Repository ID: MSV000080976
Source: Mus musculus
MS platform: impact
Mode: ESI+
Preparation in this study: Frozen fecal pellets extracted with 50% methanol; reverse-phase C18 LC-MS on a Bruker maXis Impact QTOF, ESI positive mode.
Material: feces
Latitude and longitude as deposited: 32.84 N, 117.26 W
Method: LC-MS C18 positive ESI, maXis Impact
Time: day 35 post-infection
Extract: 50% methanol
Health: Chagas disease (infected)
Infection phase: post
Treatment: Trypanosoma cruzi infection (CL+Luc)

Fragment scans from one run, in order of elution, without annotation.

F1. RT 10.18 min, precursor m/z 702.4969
87.049,6558;
99.085,5958;
115.080,5447;
117.095,10000;
133.091,4507;
157.127,7658;
175.136,6742;
233.176,4528;
405.248,5387;
417.272,4422;
447.295,4173;
477.307,3811;
698.993,4248;
699.488,7179

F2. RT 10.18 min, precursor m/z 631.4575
117.096,8711;
175.136,5625;
361.224,5889;
380.247,7373;
389.253,8696;
395.252,6641;
409.272,6694;
419.263,5835;
424.276,8604;
438.290,6357;
447.294,10000;
453.295,7549;
482.316,6519;
511.338,6743

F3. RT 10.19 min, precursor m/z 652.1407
117.095,1746;
175.136,1591;
233.177,1465;
389.254,2402;
447.293,2372;
505.333,1908;
563.376,2321;
621.419,2080;
637.417,1444;
648.431,4211;
648.768,10000;
649.101,6675;
649.436,4231;
649.765,1610

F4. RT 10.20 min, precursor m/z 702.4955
99.085,6812;
115.080,6142;
117.094,10000;
133.090,5734;
157.126,4657;
175.136,9033;
389.252,6555;
447.296,5296;
461.293,5233;
505.333,5369;
563.379,5199;
621.416,4677;
699.475,5768;
699.725,4845

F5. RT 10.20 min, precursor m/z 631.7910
117.095,7500;
361.223,7007;
380.247,6685;
389.254,8730;
395.254,7368;
409.269,5938;
419.263,7202;
424.273,8794;
438.291,6660;
447.293,10000;
453.295,8589;
477.305,5620;
482.315,6270;
505.336,6270

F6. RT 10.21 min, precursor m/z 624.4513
87.049,559;
108.090,753;
115.079,565;
117.096,753;
175.134,710;
389.253,472;
447.293,733;
505.335,848;
540.008,996;
558.017,478;
563.381,536;
621.417,822;
622.030,10000;
622.424,443

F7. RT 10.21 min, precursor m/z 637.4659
117.095,4207;
175.137,3245;
389.254,4646;
447.294,5596;
453.297,2874;
505.333,4121;
563.375,3511;
621.421,3340;
634.095,3374;
634.425,4128;
634.916,5781;
635.165,10000;
635.418,7998;
635.670,3411

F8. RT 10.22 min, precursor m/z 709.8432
117.094,7852;
133.090,5293;
175.136,5181;
380.248,6060;
396.245,6929;
447.293,7158;
454.284,5288;
483.307,6938;
512.327,6069;
653.778,5405;
687.465,10000;
687.800,9517;
688.133,7778;
707.467,5190

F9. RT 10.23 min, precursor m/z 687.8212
99.084,5267;
108.090,3617;
115.079,5322;
117.096,10000;
157.126,3855;
175.137,7586;
366.230,3398;
389.254,3544;
447.292,5732;
684.464,3682;
684.962,5243;
685.212,7258;
685.468,6134;
685.711,4171

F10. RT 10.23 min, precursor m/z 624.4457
87.048,444;
108.090,705;
117.095,891;
157.125,373;
175.137,678;
313.201,376;
389.255,797;
447.293,848;
460.299,382;
505.336,726;
540.006,1107;
621.417,933;
622.029,10000;
622.418,390

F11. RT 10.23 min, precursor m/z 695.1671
117.095,9282;
389.252,7930;
403.250,6567;
432.272,10000;
447.296,8540;
461.293,8721;
468.301,7197;
490.315,9639;
505.336,6187;
519.334,6758;
639.099,8032;
639.436,7388;
692.790,6782;
693.454,8574

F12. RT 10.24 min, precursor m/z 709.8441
117.095,4397;
133.090,2874;
389.252,3079;
396.245,3367;
409.268,3364;
425.266,3196;
454.283,4138;
483.307,4248;
505.337,3384;
687.466,7974;
687.799,10000;
688.133,7134;
688.468,2952;
707.464,2837

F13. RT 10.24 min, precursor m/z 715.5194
99.085,1059;
117.096,1270;
175.135,1072;
389.254,1328;
447.295,1367;
505.337,1464;
563.375,1190;
621.418,1047;
679.460,1231;
711.805,6094;
712.140,10000;
712.476,7222;
712.809,4009;
713.142,1256

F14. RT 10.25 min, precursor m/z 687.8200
115.079,4475;
117.096,10000;
133.091,3800;
157.126,6027;
175.137,7664;
389.253,4494;
447.293,6434;
468.300,3871;
505.335,6563;
563.377,4424;
621.417,4281;
679.465,5134;
684.967,4191;
685.468,5083

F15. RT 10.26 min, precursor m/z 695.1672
117.095,9058;
133.089,6641;
175.137,7456;
380.247,7056;
389.254,10000;
403.252,9351;
409.271,7129;
432.272,9175;
447.295,8701;
461.293,9126;
490.316,8164;
505.336,6890;
672.788,7349;
693.459,8315

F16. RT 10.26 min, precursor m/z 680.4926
117.095,10000;
389.252,9199;
410.261,5811;
438.293,6484;
439.279,8516;
447.293,8057;
467.310,5986;
468.300,7622;
475.306,6543;
526.345,5591;
563.378,5537;
677.453,9575;
678.119,5996;
678.451,7104

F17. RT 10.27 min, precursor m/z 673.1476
87.049,2273;
108.090,3094;
115.079,2055;
117.095,3184;
157.125,2803;
175.137,2857;
233.176,1975;
389.252,1922;
405.247,1569;
419.265,1721;
447.294,2687;
563.378,1952;
653.443,1792;
671.442,10000

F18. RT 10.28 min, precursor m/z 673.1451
87.049,3108;
99.084,2704;
108.089,3622;
115.081,3379;
117.095,6155;
157.126,3592;
175.137,4954;
233.178,2725;
371.243,2444;
389.254,3560;
447.296,6313;
505.338,3613;
563.378,2987;
671.443,10000

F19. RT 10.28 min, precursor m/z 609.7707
108.090,6896;
115.080,3821;
117.095,6803;
137.112,4004;
157.127,3352;
175.137,5664;
233.180,4662;
313.203,4252;
371.242,3811;
389.253,7945;
447.296,10000;
505.335,7958;
563.378,6313;
607.406,3371

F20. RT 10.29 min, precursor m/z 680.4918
117.096,8179;
157.126,6040;
175.137,6724;
380.250,7202;
381.241,6362;
389.251,7637;
391.234,6499;
409.269,8237;
410.261,9844;
439.280,10000;
447.296,7827;
467.311,7822;
468.303,9390;
497.323,6602

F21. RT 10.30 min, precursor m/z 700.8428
117.096,1384;
389.256,924;
409.267,930;
447.299,1283;
461.294,1000;
505.335,1068;
563.376,1160;
621.419,981;
673.125,1098;
697.133,6353;
697.466,10000;
697.803,6987;
698.138,2917;
698.480,1273

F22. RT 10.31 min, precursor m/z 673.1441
87.049,5201;
108.091,5045;
117.095,8090;
157.127,6286;
175.137,6608;
233.179,5288;
389.252,7534;
409.269,4926;
447.297,10000;
475.306,4839;
505.337,7730;
563.375,6593;
621.417,6381;
671.438,9905

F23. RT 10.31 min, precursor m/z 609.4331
108.090,4393;
117.095,7240;
175.137,3720;
331.213,4127;
371.241,3314;
389.252,8274;
409.270,4080;
438.292,4684;
447.294,10000;
505.338,6957;
563.379,5067

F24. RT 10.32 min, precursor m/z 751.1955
99.085,6453;
115.080,6707;
117.096,7122;
133.090,5554;
157.127,10000;
175.138,4565;
447.290,4431;
490.320,4565;
505.334,5588;
563.369,6372;
672.794,5368;
673.128,6974;
708.466,4548;
749.521,9732

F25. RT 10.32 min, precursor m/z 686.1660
117.095,2125;
389.255,1749;
439.284,1479;
447.292,2234;
468.302,1418;
505.336,2164;
563.380,1305;
621.417,1450;
679.458,1311;
682.455,5776;
682.788,10000;
683.126,6812;
683.460,3765;
684.471,1323

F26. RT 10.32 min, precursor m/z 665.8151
117.094,5361;
175.137,5684;
388.248,4695;
389.254,4194;
409.272,4785;
417.266,4819;
438.292,4360;
446.288,4949;
447.295,5669;
475.308,5015;
505.336,5156;
662.947,5376;
663.199,5996;
663.448,10000

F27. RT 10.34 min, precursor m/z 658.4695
87.049,4215;
99.084,4367;
108.091,8948;
115.080,4730;
117.096,10000;
175.136,7520;
389.252,9069;
447.297,7562;
453.299,3898;
482.318,4520;
505.336,6926;
563.375,6407;
621.418,3966;
651.429,3937

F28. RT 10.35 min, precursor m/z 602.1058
117.095,4304;
351.230,4312;
371.244,4363;
380.247,8008;
380.751,3203;
389.253,8511;
409.269,8813;
409.770,4146;
438.290,10000;
447.295,8530;
467.310,7070;
467.811,3748;
496.331,3923;
505.336,5312

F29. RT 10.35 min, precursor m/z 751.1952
99.084,5721;
117.094,7338;
175.137,7768;
233.177,5501;
389.244,6086;
447.287,7213;
505.334,6195;
563.368,7942;
672.788,5389;
673.454,5357;
736.162,10000;
736.494,8100;
737.497,6021;
749.521,5993

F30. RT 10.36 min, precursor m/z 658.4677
108.091,6561;
115.080,5612;
117.096,7656;
175.137,8458;
389.254,7277;
424.277,6120;
438.289,5089;
447.294,10000;
453.296,5716;
482.316,6285;
505.336,8390;
563.379,8188;
621.419,8531;
651.428,5664

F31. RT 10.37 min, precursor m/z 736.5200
99.086,5566;
117.095,10000;
133.090,5608;
157.126,5723;
175.138,6164;
233.180,4490;
381.236,5435;
438.289,4405;
505.336,5350;
511.336,5108;
512.327,4578;
679.462,4892;
721.484,4519;
733.245,5477

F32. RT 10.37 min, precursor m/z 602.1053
117.095,5156;
175.137,4272;
313.201,3994;
351.227,5342;
380.248,8608;
389.254,9653;
409.269,8740;
409.772,5137;
438.291,9077;
438.791,4026;
447.293,10000;
467.311,7021;
496.332,5522;
505.337,6211

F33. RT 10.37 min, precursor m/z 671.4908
117.095,2937;
175.137,1968;
389.253,2944;
409.267,1982;
446.288,2247;
447.291,3254;
505.335,2808;
563.377,2222;
621.417,2959;
637.412,2026;
667.785,3296;
668.115,9092;
668.450,10000;
668.783,3977

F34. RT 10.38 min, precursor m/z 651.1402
117.095,4341;
175.137,3560;
389.252,5579;
395.254,4997;
409.270,4674;
419.264,4517;
424.276,5317;
438.291,4746;
447.296,5673;
453.295,5762;
467.311,4338;
482.313,4644;
511.340,4741;
649.428,10000

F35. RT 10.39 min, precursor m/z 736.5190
99.085,7196;
117.096,9702;
133.091,6772;
233.178,5951;
380.247,6092;
389.252,5481;
447.296,8824;
483.307,7238;
505.336,6616;
563.383,6192;
621.422,7567;
679.460,6375;
721.487,10000;
721.816,9801

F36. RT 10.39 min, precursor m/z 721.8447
99.086,5546;
115.080,5628;
117.096,10000;
157.126,7253;
175.137,5853;
405.251,5546;
424.272,5612;
447.293,9987;
475.312,5353;
505.341,5340;
621.422,5693;
702.144,5546;
719.222,5546;
719.470,8751

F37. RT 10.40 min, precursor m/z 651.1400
117.096,7850;
361.222,5820;
389.255,7426;
395.254,8296;
409.269,6786;
419.264,5304;
424.276,6888;
438.290,8267;
447.294,6673;
453.295,8380;
467.310,6135;
482.319,6959;
511.340,7588;
649.426,10000

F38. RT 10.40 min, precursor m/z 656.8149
117.094,5034;
175.138,4861;
389.255,5806;
419.263,6060;
424.275,5566;
447.297,10000;
453.298,4839;
482.318,6133;
505.336,8628;
511.334,4768;
563.377,6821;
621.419,7671;
653.443,6362;
653.777,6797

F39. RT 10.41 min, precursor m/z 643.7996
87.049,6930;
108.090,9524;
115.080,4966;
117.096,10000;
137.110,4812;
157.126,4024;
175.137,9821;
389.253,6229;
447.294,8901;
505.335,5877;
563.379,6782;
640.932,6510;
641.187,9259;
641.435,8351

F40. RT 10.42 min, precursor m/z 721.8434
99.086,5934;
115.079,6747;
117.095,9109;
133.091,6392;
175.137,8436;
389.254,6099;
403.249,5805;
432.273,6669;
447.294,10000;
461.293,5856;
505.339,6978;
519.336,5754;
563.376,6364;
667.430,6188

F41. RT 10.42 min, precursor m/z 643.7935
87.049,6826;
108.091,8469;
117.094,6348;
175.136,9060;
233.180,8147;
389.254,8110;
438.290,5816;
447.293,9076;
491.318,5854;
505.334,8620;
563.380,6643;
621.420,6912;
640.935,6122;
641.188,10000

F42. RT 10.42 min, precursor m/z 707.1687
108.090,3921;
115.078,4142;
117.095,6098;
157.125,5843;
175.136,7421;
395.254,4598;
419.266,4390;
424.273,5512;
447.297,5276;
505.337,4445;
593.382,4000;
687.462,4098;
687.797,4642;
705.495,10000

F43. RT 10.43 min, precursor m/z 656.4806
389.251,6143;
419.264,6929;
447.294,10000;
482.317,6343;
505.337,6440;
511.336,5537;
563.378,6270;
621.419,5317;
651.433,5449;
652.932,5396;
653.184,6870;
653.436,9702;
653.776,7480;
654.111,6333

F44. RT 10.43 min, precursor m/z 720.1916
117.095,1359;
151.089,1434;
175.136,1327;
403.254,1288;
447.293,1587;
461.292,1259;
505.332,1494;
621.415,1384;
679.457,1393;
716.475,7925;
716.813,10000;
717.146,8184;
717.482,3645;
717.820,1427

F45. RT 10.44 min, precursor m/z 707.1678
117.095,10000;
157.127,8102;
175.138,5970;
389.250,8954;
409.267,5833;
419.262,5703;
447.292,8102;
453.295,6136;
505.332,5996;
563.377,6732;
621.420,5768;
651.431,6187;
679.458,6732;
705.492,7316

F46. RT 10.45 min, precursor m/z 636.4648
117.095,7485;
373.240,5938;
375.235,6724;
389.254,7603;
402.262,5737;
409.267,6265;
431.281,10000;
433.277,6738;
438.290,7646;
447.296,8086;
460.302,6465;
467.312,5947;
489.325,5542;
496.330,5576

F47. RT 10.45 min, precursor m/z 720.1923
117.095,1821;
175.138,1345;
389.253,1315;
403.249,1270;
447.294,1359;
490.311,1201;
505.334,1624;
548.355,1315;
679.462,1376;
716.475,7671;
716.813,10000;
717.146,6914;
717.481,4121;
717.817,1129

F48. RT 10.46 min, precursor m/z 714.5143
117.096,5869;
133.090,6265;
403.252,7939;
409.267,6694;
432.272,7773;
447.293,8438;
461.292,6460;
490.315,7305;
658.114,10000;
658.447,9287;
692.137,8232;
692.466,7808;
692.809,7544;
712.471,6143

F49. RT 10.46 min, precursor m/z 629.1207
87.049,2035;
108.090,2619;
117.094,3676;
157.125,2269;
175.137,2678;
233.177,2079;
313.201,1977;
389.251,3510;
438.292,1967;
447.291,5716;
505.338,3160;
563.379,3462;
621.421,2546;
627.411,10000

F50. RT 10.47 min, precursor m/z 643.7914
117.095,8329;
389.254,7236;
402.263,6357;
431.283,7265;
433.279,6729;
447.294,10000;
491.320,6742;
505.336,7588;
563.378,6930;
621.421,7701;
640.935,7588;
641.189,7178;
641.928,8844;
642.178,8363

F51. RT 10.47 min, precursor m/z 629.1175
87.049,3849;
108.090,4926;
117.095,6170;
157.127,3704;
175.136,3582;
389.253,7228;
409.266,4399;
447.294,8862;
467.313,4878;
496.335,3405;
505.335,6913;
563.378,6212;
621.420,7601;
627.415,10000

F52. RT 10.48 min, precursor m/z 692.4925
87.049,5879;
108.090,6849;
115.080,6028;
117.096,8066;
175.137,7344;
389.256,5513;
447.295,8858;
505.335,5556;
533.354,5309;
563.380,6232;
621.418,6610;
679.463,5952;
688.967,10000;
689.218,6395

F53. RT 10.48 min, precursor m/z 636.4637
117.095,8213;
373.244,6641;
375.236,6289;
380.247,5190;
389.254,6343;
402.263,6128;
409.270,8281;
431.282,6865;
433.279,7583;
438.290,7500;
447.295,6694;
460.302,10000;
467.312,5859;
489.324,6406

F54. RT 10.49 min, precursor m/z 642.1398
117.095,8003;
375.238,6740;
389.253,8892;
431.282,9101;
433.280,9368;
447.294,9181;
467.307,7045;
505.339,9218;
563.381,7778;
607.401,7607;
621.417,10000;
638.924,7173;
639.102,6761;
639.432,8678

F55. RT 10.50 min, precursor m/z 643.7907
389.254,2035;
431.281,2397;
433.279,2018;
447.295,3082;
460.302,2321;
505.340,2273;
518.346,2234;
549.361,2401;
563.376,2189;
607.406,2293;
621.419,3032;
641.187,2863;
641.929,6790;
642.179,10000

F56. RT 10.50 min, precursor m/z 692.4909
108.090,5781;
117.095,9076;
157.125,6114;
175.136,6206;
389.256,6683;
405.246,5674;
409.270,5733;
447.295,8622;
475.305,7005;
504.329,6254;
505.337,7522;
563.379,7016;
621.419,10000;
679.461,6946

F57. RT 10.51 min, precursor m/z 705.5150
117.095,1697;
389.255,2021;
439.280,2322;
447.294,2327;
505.337,1755;
526.344,1830;
563.376,2050;
621.423,2080;
679.464,2041;
701.803,6763;
702.137,10000;
702.472,7974;
702.805,3313;
703.138,2029

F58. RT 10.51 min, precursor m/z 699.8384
117.096,7925;
175.137,7197;
389.253,7275;
391.234,6460;
409.267,7583;
410.262,7114;
439.279,10000;
447.293,7734;
468.302,9814;
497.323,7373;
526.345,6226;
677.460,6255;
677.796,8271;
697.461,6274

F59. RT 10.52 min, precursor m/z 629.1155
117.095,5482;
380.250,4547;
389.254,7877;
409.265,3601;
438.291,7442;
447.292,10000;
467.308,6326;
496.331,4861;
505.333,7909;
563.378,6352;
621.416,7945;
627.412,4007

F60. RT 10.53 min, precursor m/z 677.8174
99.085,2221;
108.090,2355;
117.095,3398;
175.136,3201;
233.177,2097;
389.250,2892;
447.292,2213;
505.337,2628;
621.420,2033;
674.940,8912;
675.192,10000;
675.445,7589;
675.697,3357;
675.951,2466

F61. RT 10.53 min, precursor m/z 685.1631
117.096,6543;
347.203,5049;
380.248,5391;
388.245,5503;
389.252,8267;
405.247,6021;
409.271,6689;
417.267,7422;
438.290,6899;
446.286,6538;
447.293,10000;
475.310,8599;
505.336,5718;
683.482,6196

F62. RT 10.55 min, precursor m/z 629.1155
117.095,5308;
389.252,9596;
409.266,8201;
438.288,5215;
447.293,10000;
467.313,6850;
496.332,5954;
505.336,9316;
563.380,9275;
621.420,8393

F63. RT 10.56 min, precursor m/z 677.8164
117.095,3126;
175.138,3195;
233.178,2895;
389.252,4837;
409.269,3403;
424.278,4128;
438.289,3131;
447.295,5436;
505.337,5325;
563.373,3056;
674.947,5885;
675.194,10000;
675.446,9239;
675.697,5550

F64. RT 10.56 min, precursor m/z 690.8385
117.095,3145;
388.245,3306;
447.295,3711;
475.312,3018;
505.335,4177;
563.376,3779;
679.458,3394;
687.129,6270;
687.458,10000;
687.795,8027;
688.130,3801;
688.463,5190;
688.715,5796;
688.964,3633

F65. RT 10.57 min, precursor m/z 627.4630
117.095,3877;
175.136,3611;
380.248,4204;
389.250,6807;
409.268,5073;
438.289,4871;
438.792,4138;
447.293,10000;
467.308,5391;
496.330,4402;
505.336,6470;
563.375,6396;
621.418,6479;
624.425,3684

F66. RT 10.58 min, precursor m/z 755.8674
115.080,5009;
117.096,5385;
439.281,5723;
447.295,5208;
460.302,4811;
490.317,5406;
677.456,6439;
677.794,10000;
711.476,5050;
711.976,6917;
740.838,5127;
741.170,6501;
741.514,5447;
753.499,4650

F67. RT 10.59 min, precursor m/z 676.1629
117.096,7544;
389.254,8105;
395.252,7495;
419.265,6232;
424.272,5737;
447.294,10000;
467.312,6049;
482.318,6165;
505.338,8035;
621.419,9775;
672.788,7340;
673.124,7396;
673.455,8674;
673.961,5716

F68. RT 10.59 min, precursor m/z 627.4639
117.095,4612;
313.202,3469;
351.229,3916;
380.249,4543;
389.253,7935;
409.271,4910;
438.288,4797;
447.292,10000;
467.310,4600;
496.331,3469;
505.337,7114;
563.380,6655;
621.416,5767;
624.428,3730

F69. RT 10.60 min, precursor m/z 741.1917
117.095,10000;
157.126,6098;
417.271,5525;
424.268,4991;
446.292,5643;
475.311,4832;
490.313,4773;
677.795,5168;
692.141,4970;
692.469,8418;
695.459,4891;
737.499,8737;
738.508,7290;
739.494,7763

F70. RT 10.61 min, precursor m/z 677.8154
117.096,7832;
389.254,7470;
395.253,8169;
419.265,7042;
424.275,7012;
438.291,7461;
447.294,9637;
453.297,7129;
505.335,7776;
511.335,7396;
563.378,8329;
621.418,7129;
675.196,10000;
675.452,7530

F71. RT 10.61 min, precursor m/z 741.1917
99.085,6476;
117.095,8323;
403.252,6707;
409.272,6244;
432.271,7564;
433.278,6225;
446.289,7295;
475.307,8088;
519.336,6498;
593.388,6119;
692.473,7815;
721.818,5952;
737.501,10000;
739.489,7982

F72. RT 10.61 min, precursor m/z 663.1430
108.090,5463;
117.095,10000;
157.125,5000;
175.136,8433;
371.245,4176;
375.240,3703;
389.252,6017;
409.268,3841;
431.289,3980;
447.293,8455;
505.333,5842;
563.372,4661;
621.414,3980;
661.472,8929

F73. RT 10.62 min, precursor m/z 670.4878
117.095,7485;
361.224,4719;
395.255,6294;
409.270,6216;
419.265,4875;
424.274,7026;
438.290,6479;
447.297,6118;
453.295,10000;
453.797,4771;
467.311,6938;
482.314,5225;
505.335,5405;
511.338,5234

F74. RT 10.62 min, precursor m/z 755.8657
117.095,7447;
380.249,5710;
438.290,7573;
447.296,5337;
454.283,6608;
483.310,6268;
570.369,8214;
677.461,5211;
677.794,7896;
679.462,5145;
737.494,4647;
740.836,10000;
741.171,9408;
741.503,5710

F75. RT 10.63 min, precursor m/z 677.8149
380.247,7453;
389.252,8777;
409.268,6839;
419.266,7796;
438.289,7720;
447.294,10000;
453.296,6739;
482.316,8239;
482.818,7443;
505.333,6759;
511.334,8062;
563.378,7927;
621.422,7781;
675.445,7720

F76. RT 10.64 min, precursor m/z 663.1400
117.096,10000;
375.238,4392;
380.251,4342;
389.252,5795;
409.267,6438;
431.277,4598;
438.291,4703;
447.293,7159;
460.301,4889;
491.319,5015;
505.339,5978;
563.380,6758;
621.420,6985;
661.472,5864

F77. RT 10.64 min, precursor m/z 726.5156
117.094,7801;
175.135,9812;
373.245,6389;
419.263,7082;
439.278,6939;
447.296,7824;
453.299,6532;
482.314,8396;
563.377,7203;
677.462,9932;
677.799,6604;
707.141,7489;
722.978,7323;
723.483,10000

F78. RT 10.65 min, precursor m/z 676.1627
117.096,9585;
424.274,7949;
438.291,5791;
447.295,10000;
467.316,5200;
505.337,8198;
511.335,7153;
563.379,5942;
621.422,5596;
651.437,5420;
673.128,6543;
673.457,8584;
673.711,8115;
673.961,5376

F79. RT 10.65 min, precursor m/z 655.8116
375.239,2881;
389.254,2693;
402.264,2830;
409.269,3450;
431.286,3931;
433.279,3501;
438.291,2839;
447.295,3240;
460.303,4619;
489.328,3518;
652.932,7817;
653.183,10000;
653.434,9087;
653.685,5742

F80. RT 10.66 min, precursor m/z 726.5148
117.096,8458;
175.135,7678;
381.239,6189;
409.266,6489;
417.270,6296;
438.290,6013;
439.282,6792;
439.784,6616;
446.291,6013;
447.295,6756;
468.302,7572;
505.338,10000;
677.794,8958;
723.490,8532

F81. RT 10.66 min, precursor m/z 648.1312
115.080,6956;
117.095,5559;
175.138,7481;
389.256,8557;
409.268,6708;
438.289,6405;
447.294,8429;
467.310,5794;
496.336,5662;
505.337,8369;
563.377,6883;
621.422,10000;
628.765,8164;
629.097,7233

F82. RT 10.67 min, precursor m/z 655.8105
373.239,4319;
380.250,3738;
389.254,4268;
402.260,5410;
409.269,4463;
433.280,3945;
447.297,3987;
460.307,4424;
467.313,4609;
489.326,3557;
652.933,6987;
653.182,10000;
653.434,7559;
653.685,4080

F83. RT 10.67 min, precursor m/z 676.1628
117.095,7344;
389.254,7871;
395.257,7241;
447.293,10000;
482.319,6543;
505.342,7427;
621.414,7222;
651.436,6558;
672.790,8535;
673.121,7104;
673.459,9438;
673.709,7495;
673.958,8125;
674.458,6934

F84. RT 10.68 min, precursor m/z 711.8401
108.090,2861;
175.136,2957;
389.251,2904;
431.278,3179;
475.310,3317;
505.338,2861;
662.789,3635;
663.120,4407;
692.139,4694;
692.470,5679;
692.802,3602;
708.495,2945;
709.988,6993;
710.240,10000

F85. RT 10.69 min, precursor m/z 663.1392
375.238,5773;
389.253,6234;
402.264,5520;
431.285,6658;
433.278,6796;
447.295,10000;
467.314,5449;
489.326,5865;
505.334,6621;
549.365,6816;
621.417,6775

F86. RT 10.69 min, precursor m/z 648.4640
117.095,6262;
175.137,6050;
186.127,4061;
380.248,6027;
389.253,6487;
409.275,5921;
438.291,7647;
447.297,10000;
467.310,7721;
496.338,4052;
505.334,7615;
525.352,3881;
563.381,5249;
621.419,7371

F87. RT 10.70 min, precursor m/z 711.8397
117.095,7831;
157.126,4410;
175.136,5370;
389.255,4843;
409.273,5744;
417.268,4256;
475.311,5771;
621.415,4968;
663.117,7875;
679.461,4830;
692.472,7691;
709.485,5587;
709.989,9362;
710.233,10000

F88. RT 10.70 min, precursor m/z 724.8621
117.095,1683;
175.137,1659;
439.281,1687;
447.295,2137;
468.302,2571;
505.340,2065;
563.379,1619;
679.458,1476;
721.150,6846;
721.487,10000;
721.740,1437;
721.822,6753;
722.154,4646;
722.490,1965

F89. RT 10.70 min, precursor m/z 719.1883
117.096,2479;
380.248,2522;
389.253,2854;
410.260,3569;
439.283,2944;
447.296,2394;
468.303,2969;
497.321,2399;
662.787,7515;
663.122,10000;
663.457,6484;
663.792,2451;
696.810,2959;
717.479,2365

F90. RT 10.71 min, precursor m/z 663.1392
117.095,7182;
389.254,7527;
433.278,7567;
438.292,6131;
447.295,10000;
460.305,6453;
467.316,6516;
489.326,6118;
505.337,9723;
563.377,6453;
621.419,7393

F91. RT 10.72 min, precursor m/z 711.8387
117.097,5601;
388.251,5369;
417.269,7219;
446.289,8189;
447.293,6227;
467.312,5645;
475.307,6140;
505.335,5437;
562.374,5655;
563.374,6757;
621.423,5347;
663.121,5710;
709.987,8195;
710.237,10000
